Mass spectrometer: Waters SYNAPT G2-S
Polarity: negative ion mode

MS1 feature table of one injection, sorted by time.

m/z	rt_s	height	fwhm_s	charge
500.841	748	1.9e2	7	-
119.947	748	1.6e2	18	-
737.586	748	1.5e2	18	-
114.934	748	1.4e2	9	-
441.250	750	2.6e2	67	-
377.242	750	1.8e2	20	-
383.151	750	1.8e2	19	-
184.098	751	2.5e2	18	-
208.993	751	2.3e2	12	-
307.196	751	1.9e2	7	-
144.045	751	1.5e2	8	-
323.188	751	1.3e2	12	-
363.219	752	3.2e2	16	-
172.098	752	2.7e2	7	-
385.192	752	1.9e2	14	-
458.867	752	1.6e2	13	-
271.063	753	3.0e2	64	-
351.055	753	1.7e2	7	-
254.905	753	1.5e2	10	-
353.215	754	2.5e2	13	-
359.000	754	1.2e2	12	-
500.844	755	1.8e2	21	-
333.006	755	1.7e2	8	-
336.029	756	3.2e2	24	-
370.175	756	2.0e2	10	-
313.109	756	1.5e2	15	-
236.007	756	1.5e2	9	-
987.783	757	2.5e2	15	1
312.167	757	1.9e2	11	-
299.259	757	1.8e2	22	-
836.562	758	1.9e2	11	-
352.023	758	1.8e2	21	-
293.012	758	1.6e2	7	-
114.934	759	1.6e2	14	-
208.495	760	3.1e2	56	-
357.157	760	3.0e2	17	-
681.527	760	2.4e2	10	-
568.828	760	2.1e2	13	-
351.050	760	1.8e2	13	-
377.163	760	1.5e2	10	-
206.899	760	1.5e2	18	-
652.794	760	1.5e2	16	-
307.194	762	2.7e2	20	-
101.934	762	2.5e2	12	-
381.193	762	2.3e2	12	-
378.010	762	1.7e2	14	-
238.835	763	2.2e2	9	-
280.901	763	9.6e1	9	-
365.231	764	2.1e2	8	-
213.013	764	1.9e2	14	-
439.974	764	1.1e2	7	-
653.495	766	2.4e2	20	-
179.070	766	2.0e2	13	-
467.410	766	1.8e2	11	-
338.207	766	1.4e2	15	-
220.954	767	2.5e2	11	-
877.659	767	1.9e2	6	-
265.949	767	1.7e2	11	-
474.840	767	1.5e2	7	-
688.828	767	1.5e2	15	-
174.499	767	1.5e2	11	-
599.315	767	1.4e2	5	-
468.898	768	2.4e2	6	-
173.082	768	2.0e2	32	-
571.287	768	1.8e2	12	-
268.037	769	2.1e2	16	-
176.013	769	2.0e2	23	-
144.046	769	1.9e2	9	-
216.493	769	1.8e2	6	-
542.826	769	1.4e2	14	-
326.190	770	2.4e2	9	-
196.025	770	1.2e2	8	-
101.941	770	1.1e2	8	-
196.984	771	1.7e2	12	-
376.947	771	1.6e2	8	-
335.023	771	1.3e2	13	-
696.541	773	2.6e2	19	-
328.127	773	2.5e2	29	-
406.850	773	1.9e2	10	-
481.295	773	1.4e2	8	-
274.884	774	2.6e2	6	-
452.929	774	1.5e2	17	-
184.099	775	2.7e2	12	-
385.189	775	2.2e2	16	-
469.280	775	1.6e2	9	-
323.038	775	1.5e2	9	-
484.865	776	2.2e2	10	-
201.498	776	1.7e2	11	-
197.963	776	1.2e2	7	-
367.156	777	3.2e2	17	-
332.923	777	3.1e2	13	-
104.954	777	2.6e2	17	-
384.932	777	2.5e2	17	-
473.280	777	1.6e2	11	-
201.039	779	1.2e2	11	-
584.793	779	1.1e2	8	-
481.422	780	2.5e2	11	-
238.836	780	2.3e2	7	-
920.699	780	2.1e2	17	-
338.864	781	2.2e2	9	-
